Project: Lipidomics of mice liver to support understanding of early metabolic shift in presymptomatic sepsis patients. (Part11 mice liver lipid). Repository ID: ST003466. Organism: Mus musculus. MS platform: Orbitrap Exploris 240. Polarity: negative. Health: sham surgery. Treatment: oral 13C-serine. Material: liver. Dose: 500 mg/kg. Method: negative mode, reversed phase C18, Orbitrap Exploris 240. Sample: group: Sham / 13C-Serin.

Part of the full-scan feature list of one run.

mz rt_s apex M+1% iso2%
1100.089 809 6.3e5 75 91
1037.196 809 6.0e5 75 76
1092.058 809 3.4e5 84 62
446.905 809 3.1e5 - -
1126.176 809 3.1e5 85 -
1185.178 809 3.1e5 104 70
1055.167 809 2.7e5 - -
624.557 809 2.6e5 - -
1111.118 809 2.5e5 88 -
1053.165 809 2.0e5 83 -
232.915 809 1.8e5 - -
202.073 809 1.6e5 - -
504.864 809 1.3e5 - -
566.835 809 1.0e5 - -
1155.186 810 5.4e5 - -
1090.060 810 2.3e5 104 -
1125.179 810 2.3e5 - -
1102.171 810 2.1e5 84 -
436.877 810 1.6e5 - -
424.911 810 1.3e5 - -
1132.146 810 1.1e5 - -
395.908 810 1.1e5 - -
492.361 810 9.2e4 - -
321.904 810 9.1e4 - -
582.880 811 2.2e5 - -
1215.152 811 2.1e5 107 -
728.559 811 1.8e5 - -
964.211 812 6.0e5 - -
819.174 812 2.4e5 - -
833.188 812 2.3e5 - -
1266.227 812 1.8e5 85 -
747.137 812 1.7e5 - -
639.127 812 1.6e5 - -
394.891 812 9.0e4 - -
514.893 813 2.8e5 - -
835.188 813 2.2e5 - -
834.189 813 2.0e5 - -
1040.122 813 1.6e5 - -
384.935 813 1.4e5 - -
294.953 813 1.4e5 - -
1277.100 813 1.7e5 - -
238.932 813 1.5e5 - -
1128.176 814 4.3e5 58 -
1034.183 814 3.9e5 - -
1156.186 814 3.7e5 - -
921.150 814 3.1e5 84 -
950.163 814 2.5e5 - -
949.163 814 2.4e5 - -
1118.142 814 2.2e5 - -
1041.203 814 2.1e5 - -
1182.204 814 1.9e5 - -
634.822 814 9.4e4 - -
881.139 815 2.7e5 - -
778.575 815 3.9e5 - -
1123.607 815 2.1e5 - -
1285.282 816 4.6e5 64 79
1055.619 816 3.9e5 91 -
1265.170 816 3.8e5 57 -
1187.268 816 3.7e5 - -
1254.148 816 3.7e5 96 78
1061.637 816 2.7e5 - -
987.632 817 6.5e5 50 -
201.071 817 6.4e5 - -
877.215 817 5.7e5 51 -
1272.204 817 5.3e5 - -
1288.277 817 4.9e5 - -
1071.166 817 4.0e5 75 87
1062.640 817 3.6e5 - -
1301.168 817 3.0e5 - -
1294.239 817 2.9e5 110 -
227.493 817 2.7e5 - -
847.646 817 5.8e5 - -
848.649 817 5.5e5 50 -
915.631 817 4.5e5 83 -
1289.172 817 4.3e5 - -
1159.163 817 2.5e5 - -
1099.193 818 6.2e5 77 -
821.630 818 3.5e5 - -
874.664 818 2.8e5 - -
983.616 818 2.6e5 - -
1035.619 818 2.2e5 - -
936.112 818 2.1e5 79 -
593.122 819 6.8e5 - -
907.227 819 6.7e5 54 -
861.183 819 6.7e5 - -
862.184 819 6.6e5 - -
943.204 819 6.2e5 - -
1264.176 819 6.1e5 - -
1263.179 819 4.3e5 - -
1031.157 819 3.2e5 - -
1274.203 819 3.2e5 - -
639.127 819 2.8e5 - -
595.121 819 2.8e5 - -
1023.215 819 2.4e5 - -
889.616 819 2.1e5 - -
1098.202 819 5.5e5 - -
967.634 819 4.9e5 68 -
1097.201 819 4.3e5 - -
1011.134 819 2.6e5 - -
1009.130 819 2.4e5 - -
